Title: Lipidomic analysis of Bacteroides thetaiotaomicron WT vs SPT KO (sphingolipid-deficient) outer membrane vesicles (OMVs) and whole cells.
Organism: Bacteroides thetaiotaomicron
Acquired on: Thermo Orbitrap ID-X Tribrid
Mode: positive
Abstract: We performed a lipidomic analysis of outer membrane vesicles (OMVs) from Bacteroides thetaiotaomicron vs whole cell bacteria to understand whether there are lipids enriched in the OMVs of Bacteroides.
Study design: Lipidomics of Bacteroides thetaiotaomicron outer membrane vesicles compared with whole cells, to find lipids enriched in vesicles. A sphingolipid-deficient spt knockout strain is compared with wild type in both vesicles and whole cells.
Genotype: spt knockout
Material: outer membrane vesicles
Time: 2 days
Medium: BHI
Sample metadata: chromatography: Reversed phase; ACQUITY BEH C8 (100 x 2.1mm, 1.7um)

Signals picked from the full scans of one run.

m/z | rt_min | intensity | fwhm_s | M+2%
695.096 | 4.77 | 4.8e4 | 3 | -
548.380 | 4.79 | 6.9e4 | 3 | -
445.328 | 4.79 | 5.9e4 | 2 | -
369.261 | 4.79 | 1.2e5 | 3 | -
364.306 | 4.79 | 6.7e4 | 2 | -
367.179 | 4.79 | 6.3e4 | 11 | -
367.246 | 4.80 | 2.3e5 | 3 | -
391.306 | 4.80 | 1.2e5 | 3 | -
413.287 | 4.80 | 8.5e4 | 2 | -
209.102 | 4.80 | 7.2e4 | 3 | -
533.280 | 4.80 | 6.2e4 | 4 | -
253.128 | 4.81 | 3.0e5 | 3 | -
435.332 | 4.81 | 2.3e5 | 2 | -
457.314 | 4.81 | 1.2e5 | 2 | -
848.594 | 4.81 | 4.9e4 | 2 | -
760.542 | 4.81 | 2.3e5 | 3 | 11
312.362 | 4.81 | 1.2e5 | 2 | -
804.568 | 4.81 | 8.4e4 | 3 | -
433.314 | 4.81 | 8.4e4 | 2 | -
287.237 | 4.81 | 5.8e4 | 2 | -
455.327 | 4.81 | 5.6e4 | 3 | -
411.301 | 4.81 | 5.5e4 | 2 | -
297.154 | 4.81 | 5.3e4 | 2 | -
352.321 | 4.83 | 1.4e5 | 3 | -
374.303 | 4.84 | 1.2e5 | 3 | -
443.313 | 4.85 | 1.1e5 | 3 | -
420.912 | 4.85 | 7.0e4 | 13 | -
305.247 | 4.85 | 4.9e4 | 3 | -
402.216 | 4.85 | 6.6e4 | 11 | -
303.229 | 4.86 | 5.9e4 | 3 | -
454.278 | 4.86 | 5.7e4 | 4 | -
430.389 | 4.86 | 5.1e4 | 3 | -
442.868 | 4.86 | 5.0e4 | 12 | -
454.293 | 4.87 | 1.6e5 | 2 | -
474.884 | 4.87 | 6.8e4 | 13 | -
407.171 | 4.87 | 2.4e5 | 10 | -
454.851 | 4.87 | 6.0e4 | 13 | -
300.290 | 4.87 | 5.0e4 | 4 | -
428.911 | 4.87 | 5.0e4 | 13 | -
451.224 | 4.89 | 2.4e5 | 2 | -
